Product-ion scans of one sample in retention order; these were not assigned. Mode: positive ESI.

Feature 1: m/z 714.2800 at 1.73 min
655.400 : 100%
589.356 : 61%
588.406 : 43%
656.473 : 38%
653.300 : 32%
654.376 : 24%
590.300 : 23%
437.336 : 21%
591.372 : 15%
531.517 : 15%
567.509 : 10%
669.475 : 10%
696.389 : 9%
695.123 : 9%

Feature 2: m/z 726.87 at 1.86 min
667.421 : 100%
666.496 : 65%
668.412 : 34%
601.540 : 26%
543.479 : 17%
602.479 : 13%
603.465 : 12%
544.458 : 9%
683.453 : 7%
579.467 : 6%

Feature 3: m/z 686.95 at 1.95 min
627.382 : 100%
503.377 : 34%
561.281 : 33%
626.069 : 31%
628.598 : 26%
523.226 : 20%
643.611 : 19%
554.300 : 19%
611.999 : 18%
555.913 : 18%
655.554 : 15%
625.249 : 15%
562.533 : 15%
555.110 : 14%

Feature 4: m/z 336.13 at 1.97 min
261.992 : 100%
305.336 : 63%
202.040 : 56%
277.126 : 31%
208.046 : 29%
189.118 : 28%
303.122 : 26%
318.361 : 25%
125.094 : 25%
260.994 : 24%
271.308 : 22%
167.015 : 22%
278.096 : 22%
293.800 : 20%

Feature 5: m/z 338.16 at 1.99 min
191.883 : 100%
191.036 : 81%
321.020 : 33%
293.930 : 30%
225.907 : 28%
174.931 : 16%
261.867 : 7%
114.983 : 6%
217.229 : 5%
176.089 : 4%

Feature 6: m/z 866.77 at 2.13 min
754.449 : 100%
798.522 : 99%
808.469 : 68%
755.497 : 41%
782.556 : 39%
779.585 : 30%
807.375 : 27%
806.547 : 23%
780.672 : 20%
809.564 : 19%
756.560 : 18%
584.299 : 17%
734.567 : 14%
799.583 : 13%

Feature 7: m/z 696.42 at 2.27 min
571.441 : 100%
573.465 : 65%
572.470 : 40%
551.568 : 17%
549.518 : 15%
550.527 : 6%
637.382 : 6%
415.395 : 5%

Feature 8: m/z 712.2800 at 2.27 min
587.444 : 100%
588.443 : 49%
586.840 : 30%
589.420 : 28%
653.441 : 27%
669.403 : 12%
654.329 : 10%
551.545 : 9%
549.493 : 7%
550.565 : 6%
564.672 : 5%
529.519 : 5%
652.479 : 5%
565.678 : 5%

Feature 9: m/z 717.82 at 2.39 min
657.366 : 100%
658.413 : 34%
593.564 : 17%
659.387 : 9%
463.352 : 7%
533.373 : 6%
467.178 : 5%
643.901 : 5%
534.395 : 4%

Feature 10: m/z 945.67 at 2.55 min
782.457 : 100%
798.535 : 80%
857.621 : 50%
799.621 : 44%
303.140 : 42%
783.652 : 40%
831.998 : 28%
885.775 : 28%
792.681 : 26%
797.613 : 23%
859.385 : 22%
886.480 : 22%
730.189 : 20%
828.545 : 19%

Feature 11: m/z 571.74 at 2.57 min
513.436 : 100%
512.830 : 52%
447.386 : 44%
285.344 : 25%
509.674 : 24%
511.375 : 24%
481.151 : 17%
527.230 : 16%
554.315 : 14%
444.269 : 14%
498.427 : 13%
467.336 : 13%
510.470 : 13%
389.262 : 11%

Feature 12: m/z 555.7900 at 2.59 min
527.267 : 100%
528.238 : 29%
451.239 : 20%
529.338 : 6%
430.266 : 6%
305.141 : 5%
483.124 : 4%
499.193 : 4%

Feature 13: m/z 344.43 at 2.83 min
169.995 : 100%
287.009 : 64%
262.103 : 58%
213.874 : 53%
190.918 : 45%
301.310 : 39%
263.201 : 38%
246.101 : 38%
199.109 : 32%
232.867 : 30%
304.906 : 25%
242.162 : 25%
315.216 : 25%
206.918 : 24%

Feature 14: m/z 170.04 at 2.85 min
152.055 : 100%
112.004 : 7%
111.037 : 7%
153.052 : 5%

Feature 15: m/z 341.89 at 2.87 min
194.017 : 100%
325.201 : 63%
324.144 : 62%
186.066 : 56%
310.168 : 52%
238.033 : 50%
206.775 : 39%
311.375 : 36%
283.305 : 35%
136.120 : 30%
272.988 : 30%
230.103 : 30%
170.087 : 27%
300.028 : 25%

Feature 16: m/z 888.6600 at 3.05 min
828.523 : 100%
830.640 : 89%
829.455 : 75%
812.195 : 47%
740.603 : 39%
325.236 : 29%
756.446 : 29%
629.445 : 26%
601.316 : 25%
437.449 : 22%
801.110 : 22%
842.563 : 22%
698.617 : 20%
550.607 : 20%

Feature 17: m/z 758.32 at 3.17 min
698.466 : 100%
697.514 : 46%
699.440 : 23%
574.552 : 14%
573.524 : 8%

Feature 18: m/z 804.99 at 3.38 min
745.476 : 100%
744.688 : 31%
621.566 : 27%
743.891 : 5%
522.299 : 5%
620.514 : 4%
761.392 : 4%

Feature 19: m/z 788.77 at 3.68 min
745.451 : 100%
729.517 : 71%
728.474 : 71%
744.475 : 45%
647.486 : 35%
746.508 : 31%
646.428 : 25%
730.564 : 19%
648.461 : 12%
743.800 : 10%
506.296 : 8%
727.505 : 8%
604.471 : 5%
605.472 : 4%

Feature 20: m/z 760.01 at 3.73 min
699.457 : 100%
698.556 : 19%
700.406 : 15%
575.524 : 11%

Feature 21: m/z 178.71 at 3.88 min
161.035 : 100%
104.933 : 42%
121.036 : 30%
122.065 : 23%
118.980 : 21%
150.092 : 17%
95.028 : 12%
123.139 : 11%
135.084 : 8%
136.098 : 8%
151.108 : 8%
96.045 : 8%
88.960 : 7%
137.130 : 7%

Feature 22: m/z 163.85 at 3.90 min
107.127 : 100%
145.017 : 57%
89.026 : 38%
105.021 : 31%
121.060 : 30%
117.087 : 14%
146.152 : 13%
135.083 : 13%
100.984 : 10%
147.194 : 7%
108.089 : 4%

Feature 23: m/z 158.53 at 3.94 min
129.981 : 100%
82.004 : 28%
53.972 : 12%

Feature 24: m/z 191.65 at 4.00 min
173.065 : 100%
174.015 : 57%
135.130 : 33%
119.030 : 24%
149.077 : 18%
115.136 : 17%
163.043 : 15%
147.119 : 14%
118.057 : 11%
101.091 : 11%
121.111 : 11%
175.080 : 11%
145.013 : 8%
58.964 : 8%

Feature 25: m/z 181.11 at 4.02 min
163.034 : 100%
123.013 : 35%
135.164 : 15%
162.174 : 13%
121.087 : 13%
164.061 : 9%
149.087 : 8%
104.993 : 7%
152.927 : 7%
145.116 : 6%
80.967 : 6%
125.066 : 5%
139.148 : 5%
107.047 : 5%

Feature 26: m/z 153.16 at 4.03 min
134.993 : 100%
125.015 : 37%
92.963 : 36%
95.055 : 35%
109.024 : 24%
107.144 : 21%
136.079 : 15%
134.000 : 15%
111.054 : 12%
96.963 : 11%
70.991 : 7%
80.965 : 6%
110.084 : 5%
108.029 : 5%

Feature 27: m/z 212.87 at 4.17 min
177.134 : 100%
195.189 : 58%
194.209 : 16%
95.106 : 9%
185.137 : 8%
82.991 : 5%
139.055 : 4%
121.042 : 4%

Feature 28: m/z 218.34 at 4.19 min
159.073 : 100%
85.048 : 87%
144.140 : 38%
129.090 : 14%
163.044 : 13%
188.117 : 10%
175.046 : 9%
156.913 : 8%
173.969 : 7%
107.019 : 4%

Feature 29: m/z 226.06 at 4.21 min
167.175 : 100%
207.089 : 36%
207.929 : 33%
197.189 : 25%
162.014 : 14%
184.836 : 13%
168.132 : 9%

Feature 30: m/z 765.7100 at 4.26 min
509.187 : 100%
510.304 : 99%
721.409 : 93%
707.524 : 88%
508.370 : 85%
723.445 : 81%
641.492 : 66%
705.086 : 55%
480.370 : 47%
507.443 : 46%
719.561 : 40%
603.150 : 39%
449.097 : 38%
479.387 : 37%

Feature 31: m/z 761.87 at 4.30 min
701.240 : 100%
717.427 : 57%
506.310 : 22%
478.280 : 19%
637.322 : 12%
504.366 : 11%
441.424 : 10%
619.574 : 9%
718.626 : 8%
479.276 : 7%
413.237 : 7%
636.437 : 7%
719.679 : 6%
505.387 : 6%

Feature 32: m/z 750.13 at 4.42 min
625.510 : 100%
626.565 : 39%
691.463 : 16%
651.633 : 12%
603.497 : 11%
690.071 : 11%
624.901 : 7%
706.813 : 7%
690.850 : 6%
513.670 : 5%
467.503 : 4%
604.877 : 4%
494.406 : 4%

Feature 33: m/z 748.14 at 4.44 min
623.575 : 100%
649.546 : 73%
624.547 : 41%
463.390 : 40%
689.446 : 37%
688.401 : 34%
650.654 : 29%
704.411 : 27%
705.571 : 17%
687.549 : 15%
703.426 : 14%
730.437 : 12%
464.503 : 12%
465.356 : 10%

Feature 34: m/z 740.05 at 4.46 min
681.496 : 100%
615.424 : 85%
616.630 : 39%
697.460 : 24%
680.281 : 15%
696.257 : 7%
599.723 : 7%
512.399 : 6%
693.388 : 5%
457.362 : 5%
525.473 : 5%
557.372 : 5%
535.567 : 5%
431.344 : 5%

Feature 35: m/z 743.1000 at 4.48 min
683.405 : 100%
684.389 : 30%
619.481 : 17%
618.475 : 7%
559.383 : 6%
645.558 : 5%

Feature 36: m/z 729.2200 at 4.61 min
669.432 : 100%
670.408 : 32%
545.565 : 15%
546.530 : 6%
668.714 : 6%

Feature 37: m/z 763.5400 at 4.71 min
719.518 : 100%
506.326 : 81%
720.458 : 51%
703.376 : 46%
480.334 : 42%
441.410 : 38%
721.559 : 32%
704.464 : 31%
507.308 : 26%
479.304 : 22%
415.407 : 22%
621.565 : 22%
639.551 : 17%
478.331 : 14%

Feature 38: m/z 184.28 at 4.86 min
105.032 : 100%
155.091 : 98%
167.170 : 79%
166.153 : 75%
125.063 : 49%
165.159 : 44%
123.017 : 39%
149.127 : 37%
126.983 : 36%
86.095 : 31%
156.189 : 23%
137.972 : 21%
137.129 : 20%
102.126 : 11%

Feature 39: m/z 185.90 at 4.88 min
167.148 : 100%
169.086 : 72%
149.077 : 24%
139.077 : 15%
168.202 : 13%
151.055 : 9%
83.017 : 7%
96.945 : 6%
124.985 : 5%

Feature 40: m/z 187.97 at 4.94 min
169.088 : 100%
129.089 : 61%
155.019 : 57%
145.129 : 57%
171.193 : 27%
131.068 : 24%
98.935 : 22%
124.022 : 18%
132.079 : 18%
105.057 : 18%
170.140 : 17%
119.076 : 13%
172.181 : 10%
80.949 : 10%

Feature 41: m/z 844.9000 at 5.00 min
785.486 : 100%
786.448 : 39%
784.643 : 38%
757.553 : 18%
783.582 : 14%
560.204 : 13%
661.442 : 10%
770.421 : 8%
662.509 : 8%
758.493 : 8%
561.363 : 6%
660.617 : 6%
826.548 : 5%
801.512 : 4%

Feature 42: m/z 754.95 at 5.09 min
695.440 : 100%
696.509 : 38%
571.474 : 23%
572.578 : 10%
629.501 : 8%
694.406 : 5%
630.465 : 4%
631.478 : 4%

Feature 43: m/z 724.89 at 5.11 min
599.497 : 100%
600.533 : 42%
666.677 : 23%
577.575 : 18%
601.647 : 17%
665.923 : 13%
578.725 : 6%

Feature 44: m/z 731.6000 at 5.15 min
671.421 : 100%
670.609 : 19%
547.465 : 12%
672.356 : 7%
567.970 : 6%

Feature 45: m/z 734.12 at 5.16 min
674.378 : 100%
673.367 : 86%
675.407 : 81%
478.303 : 72%
691.524 : 44%
551.164 : 40%
570.230 : 28%
496.513 : 28%
435.206 : 25%
700.516 : 24%
657.360 : 23%
586.191 : 22%
548.976 : 21%
716.394 : 20%

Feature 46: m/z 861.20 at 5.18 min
800.444 : 100%
802.438 : 73%
801.488 : 61%
773.531 : 19%
775.564 : 18%
678.560 : 15%
676.532 : 14%
677.577 : 12%
774.535 : 12%
803.392 : 9%
817.591 : 8%
772.588 : 6%
819.655 : 6%
785.643 : 5%

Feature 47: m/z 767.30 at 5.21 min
707.384 : 100%
723.520 : 54%
642.401 : 26%
511.397 : 25%
643.546 : 23%
509.405 : 19%
512.342 : 18%
510.389 : 17%
725.605 : 17%
603.200 : 16%
604.055 : 13%
605.181 : 12%
463.231 : 12%
724.631 : 11%

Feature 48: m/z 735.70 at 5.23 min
478.423 : 100%
479.232 : 53%
588.022 : 52%
572.091 : 47%
451.367 : 37%
413.410 : 36%
690.322 : 32%
480.380 : 32%
610.466 : 32%
436.211 : 24%
551.824 : 20%
589.132 : 17%
421.212 : 17%
692.549 : 17%

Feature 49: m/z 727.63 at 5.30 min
669.410 : 100%
667.409 : 36%
545.498 : 24%
668.585 : 20%
603.541 : 6%
543.483 : 6%
602.598 : 6%
523.493 : 5%
544.745 : 5%

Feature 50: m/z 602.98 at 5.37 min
574.277 : 100%
528.204 : 60%
543.200 : 42%
575.265 : 41%
352.143 : 41%
498.320 : 39%
530.259 : 32%
544.118 : 32%
556.877 : 29%
477.304 : 28%
478.257 : 25%
529.456 : 20%
321.294 : 19%
570.667 : 18%

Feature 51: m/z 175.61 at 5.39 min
129.020 : 100%
157.139 : 51%
158.064 : 50%
131.151 : 32%
133.072 : 32%
159.052 : 27%
143.046 : 26%
147.151 : 17%
119.016 : 13%
114.859 : 8%
105.098 : 6%
134.132 : 6%
129.928 : 5%
94.973 : 4%

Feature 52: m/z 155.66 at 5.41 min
137.029 : 100%
109.084 : 47%
119.081 : 27%
95.070 : 15%
93.042 : 11%
138.015 : 11%
97.043 : 8%
127.124 : 8%
99.024 : 8%
111.050 : 7%
80.982 : 6%
73.893 : 5%

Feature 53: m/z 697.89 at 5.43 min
573.541 : 100%
572.436 : 50%
574.507 : 31%
551.542 : 30%
552.577 : 9%
415.404 : 8%
550.445 : 7%

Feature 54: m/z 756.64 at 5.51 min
697.487 : 100%
696.764 : 69%
573.594 : 22%
572.768 : 13%
695.753 : 8%
551.695 : 5%

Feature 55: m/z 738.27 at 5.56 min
613.558 : 100%
679.426 : 78%
614.538 : 41%
678.260 : 37%
615.565 : 30%
695.165 : 28%
612.900 : 25%
719.371 : 25%
575.424 : 14%
374.217 : 13%
710.432 : 11%
592.496 : 11%
590.194 : 10%
463.367 : 10%

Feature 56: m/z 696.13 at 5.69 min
571.427 : 100%
549.630 : 15%
572.437 : 14%

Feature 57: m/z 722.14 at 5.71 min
597.551 : 100%
661.349 : 56%
464.295 : 27%
596.466 : 24%
677.420 : 21%
463.299 : 20%
437.336 : 19%
599.621 : 17%
662.406 : 12%
465.215 : 12%
575.356 : 12%
438.312 : 12%
558.013 : 11%
675.095 : 10%

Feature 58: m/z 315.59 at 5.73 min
164.800 : 100%
170.040 : 40%
298.097 : 22%
202.945 : 18%
256.208 : 18%
272.061 : 17%
212.194 : 14%
168.993 : 13%
283.333 : 10%
257.240 : 10%
187.124 : 9%
297.030 : 8%
270.924 : 8%
247.002 : 7%

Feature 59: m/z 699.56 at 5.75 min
574.562 : 100%
641.353 : 72%
552.551 : 46%
639.334 : 42%
575.500 : 28%
573.854 : 27%
640.261 : 23%
517.491 : 13%
576.478 : 11%
551.428 : 10%
553.644 : 7%
515.366 : 6%
631.065 : 6%
681.984 : 5%

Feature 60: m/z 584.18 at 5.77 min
566.157 : 100%
394.029 : 100%
525.139 : 65%
459.444 : 65%
392.114 : 57%
524.099 : 52%
565.191 : 47%
538.180 : 41%
437.203 : 41%
567.160 : 34%
523.002 : 30%
421.028 : 23%
201.932 : 20%
541.151 : 20%

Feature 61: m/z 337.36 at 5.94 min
191.098 : 100%
176.075 : 54%
234.230 : 12%
184.159 : 12%
320.103 : 11%
294.069 : 11%
235.994 : 9%
206.162 : 9%
319.190 : 8%
305.110 : 8%
276.089 : 8%
192.140 : 8%
220.043 : 7%
214.171 : 7%

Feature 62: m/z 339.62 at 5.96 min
191.996 : 100%
280.987 : 55%
280.083 : 43%
322.046 : 42%
214.128 : 26%
176.010 : 26%
321.236 : 20%
193.054 : 16%
228.075 : 15%
185.973 : 12%
169.946 : 10%
257.999 : 10%
191.091 : 8%
213.134 : 8%

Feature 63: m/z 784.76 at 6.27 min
724.405 : 100%
725.613 : 63%
726.573 : 20%
600.596 : 20%
723.771 : 15%
599.492 : 8%
741.563 : 8%
601.509 : 8%
639.354 : 8%
660.089 : 7%
526.443 : 7%
480.692 : 6%
555.521 : 5%

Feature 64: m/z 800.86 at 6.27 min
740.457 : 100%
741.454 : 56%
742.407 : 16%
739.661 : 15%
616.394 : 5%
617.570 : 4%

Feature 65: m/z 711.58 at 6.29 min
587.474 : 100%
588.572 : 38%
653.487 : 32%
586.420 : 23%
651.500 : 19%
458.091 : 13%
669.594 : 11%
694.304 : 11%
652.680 : 11%
585.368 : 10%
564.356 : 9%
666.526 : 8%
604.037 : 7%
579.420 : 7%

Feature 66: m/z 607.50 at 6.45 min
560.377 : 100%
578.243 : 87%
548.141 : 74%
549.351 : 71%
581.144 : 50%
526.390 : 48%
547.096 : 45%
310.224 : 45%
380.385 : 45%
580.261 : 41%
562.376 : 37%
534.447 : 36%
590.339 : 33%
306.801 : 31%

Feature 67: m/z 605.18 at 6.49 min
545.363 : 100%
576.697 : 62%
447.217 : 53%
588.353 : 51%
487.399 : 50%
546.181 : 44%
573.599 : 39%
488.259 : 38%
534.323 : 36%
559.390 : 36%
480.050 : 34%
547.451 : 34%
493.092 : 32%
224.066 : 32%

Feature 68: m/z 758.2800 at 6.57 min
698.309 : 100%
699.426 : 29%
574.530 : 13%
575.562 : 4%

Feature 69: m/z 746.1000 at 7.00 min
685.484 : 100%
621.489 : 87%
463.272 : 33%
686.401 : 26%
717.394 : 21%
489.441 : 18%
684.712 : 13%
622.575 : 13%
555.137 : 13%
461.400 : 10%
582.067 : 9%
701.406 : 9%
713.539 : 8%
598.032 : 8%

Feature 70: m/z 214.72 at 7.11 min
158.058 : 100%
197.213 : 87%
196.156 : 29%
127.033 : 29%
173.102 : 14%
159.140 : 14%
198.177 : 13%
168.161 : 10%
111.104 : 9%
97.007 : 8%
137.169 : 8%
140.973 : 8%
169.053 : 7%
129.053 : 7%

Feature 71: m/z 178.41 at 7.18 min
121.017 : 100%
161.117 : 44%
106.992 : 34%
135.131 : 32%
122.092 : 28%
94.999 : 26%
88.956 : 23%
149.057 : 20%
105.050 : 18%
90.012 : 17%
150.074 : 17%
81.058 : 15%
159.088 : 14%
119.072 : 11%

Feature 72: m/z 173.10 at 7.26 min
154.025 : 100%
155.162 : 43%
99.969 : 28%
105.067 : 12%
86.103 : 12%
145.041 : 11%
72.957 : 7%
98.912 : 6%
68.036 : 6%
84.936 : 6%

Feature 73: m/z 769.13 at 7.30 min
709.479 : 100%
725.448 : 27%
708.654 : 22%
643.522 : 21%
644.563 : 10%
726.494 : 9%
485.273 : 9%
585.549 : 9%
465.505 : 6%
710.304 : 5%
645.509 : 5%
724.348 : 4%
563.569 : 4%

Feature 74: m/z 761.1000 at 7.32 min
700.413 : 100%
702.398 : 100%
701.423 : 96%
637.561 : 69%
506.360 : 46%
719.643 : 34%
480.483 : 32%
478.348 : 30%
636.467 : 30%
699.355 : 29%
441.272 : 27%
717.579 : 26%
718.679 : 25%
578.619 : 22%

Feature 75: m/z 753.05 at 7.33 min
693.375 : 100%
694.437 : 37%
569.513 : 28%
627.561 : 22%
629.527 : 21%
628.553 : 13%
570.630 : 12%
605.745 : 4%

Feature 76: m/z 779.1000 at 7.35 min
522.331 : 100%
735.607 : 44%
718.524 : 37%
496.292 : 37%
653.555 : 24%
734.507 : 22%
494.299 : 20%
719.612 : 18%
654.584 : 12%
495.342 : 12%
521.246 : 12%
631.096 : 8%
595.505 : 7%
760.557 : 7%

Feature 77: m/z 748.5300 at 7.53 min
625.633 : 100%
689.380 : 65%
705.493 : 41%
463.374 : 29%
688.343 : 25%
706.473 : 23%
690.389 : 22%
464.432 : 22%
624.453 : 20%
623.476 : 19%
602.209 : 15%
465.411 : 14%
565.304 : 14%
704.858 : 12%

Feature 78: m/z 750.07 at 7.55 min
705.465 : 100%
625.532 : 68%
706.290 : 31%
466.440 : 30%
730.831 : 29%
672.914 : 28%
464.786 : 28%
493.522 : 28%
689.299 : 28%
731.741 : 27%
690.964 : 25%
624.734 : 25%
498.181 : 21%
479.260 : 20%

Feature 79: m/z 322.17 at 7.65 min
248.149 : 100%
246.030 : 86%
263.263 : 68%
262.069 : 62%
303.317 : 61%
289.336 : 53%
250.175 : 50%
209.034 : 50%
304.256 : 40%
179.783 : 37%
170.089 : 32%
293.775 : 32%
184.232 : 31%
247.146 : 31%

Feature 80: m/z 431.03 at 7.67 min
402.228 : 100%
311.096 : 85%
371.204 : 36%
372.024 : 29%
369.141 : 24%
312.321 : 23%
389.131 : 21%
289.234 : 21%
240.137 : 20%
180.851 : 18%
240.814 : 18%
211.038 : 16%
326.081 : 16%
170.042 : 15%

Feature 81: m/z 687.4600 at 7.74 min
627.317 : 100%
629.498 : 51%
628.444 : 33%
562.365 : 20%
626.429 : 9%
503.410 : 9%
599.389 : 8%
669.365 : 8%
612.128 : 8%
643.460 : 7%
545.249 : 6%
613.926 : 6%
563.316 : 6%
668.559 : 6%

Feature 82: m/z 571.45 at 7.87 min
513.331 : 100%
447.475 : 36%
510.797 : 31%
552.246 : 28%
543.324 : 24%
553.475 : 23%
446.269 : 20%
544.261 : 20%
400.243 : 17%
524.626 : 16%
542.275 : 14%
448.497 : 14%
527.293 : 13%
528.008 : 12%

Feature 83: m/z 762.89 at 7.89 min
703.402 : 100%
719.496 : 87%
506.345 : 69%
702.482 : 68%
704.372 : 44%
441.399 : 44%
637.431 : 43%
720.461 : 42%
480.397 : 37%
639.440 : 34%
638.515 : 27%
479.342 : 26%
507.438 : 25%
744.374 : 25%

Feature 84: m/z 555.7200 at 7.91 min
495.239 : 100%
392.980 : 93%
409.081 : 73%
538.037 : 56%
496.961 : 54%
408.198 : 53%
392.050 : 52%
495.968 : 49%
431.409 : 41%
510.151 : 31%
480.916 : 29%
393.987 : 28%
537.207 : 28%
482.030 : 27%

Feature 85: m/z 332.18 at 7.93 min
186.043 : 100%
180.991 : 87%
185.074 : 37%
271.230 : 32%
272.172 : 30%
240.148 : 29%
206.227 : 26%
313.362 : 25%
287.994 : 23%
195.910 : 22%
273.033 : 21%
203.121 : 16%
169.913 : 15%
247.065 : 14%

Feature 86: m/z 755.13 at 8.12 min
696.445 : 100%
695.459 : 45%
572.494 : 30%
631.509 : 13%
571.491 : 10%
629.576 : 5%

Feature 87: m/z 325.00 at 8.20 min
306.294 : 100%
265.012 : 94%
294.116 : 73%
267.234 : 64%
266.227 : 45%
200.127 : 38%
251.031 : 36%
293.250 : 34%
291.764 : 31%
247.745 : 29%
230.964 : 28%
280.235 : 28%
263.118 : 23%
207.005 : 19%

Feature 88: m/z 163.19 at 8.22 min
102.883 : 100%
59.918 : 94%
101.960 : 29%
84.986 : 7%
103.982 : 4%

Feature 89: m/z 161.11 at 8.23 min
59.901 : 100%
100.934 : 95%
102.976 : 30%
82.926 : 11%

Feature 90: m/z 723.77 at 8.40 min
599.531 : 100%
598.506 : 20%
577.526 : 14%
663.346 : 11%
372.201 : 6%
576.840 : 5%
664.381 : 5%
374.062 : 4%
415.480 : 4%

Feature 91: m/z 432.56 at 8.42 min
403.167 : 100%
402.455 : 20%
404.148 : 17%
327.206 : 12%
359.318 : 6%
306.146 : 5%

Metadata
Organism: Mus musculus
Instrument: LTQ FT
Preparation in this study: Tissue sections analysed by nanospray desorption electrospray ionization (nanoDESI) on LTQ FT with data-dependent acquisition; various spray solvents (methanol, acetonitrile, acetone, ethyl acetate) and m/z ranges.
Study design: Mouse embryo tissue sections at embryonic day 12.5 or 15.5 were analysed by nanoDESI mass spectrometry with data-dependent MS/MS. Different embryonic regions (spinal cord, motor pool, limb, abdomen, trunk) and solvents were sampled, covering phospholipids and small metabolites.
This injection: material: spinal cord tissue section
Project: mouse embryo tissue section nanoDESI data dependent collection
MassIVE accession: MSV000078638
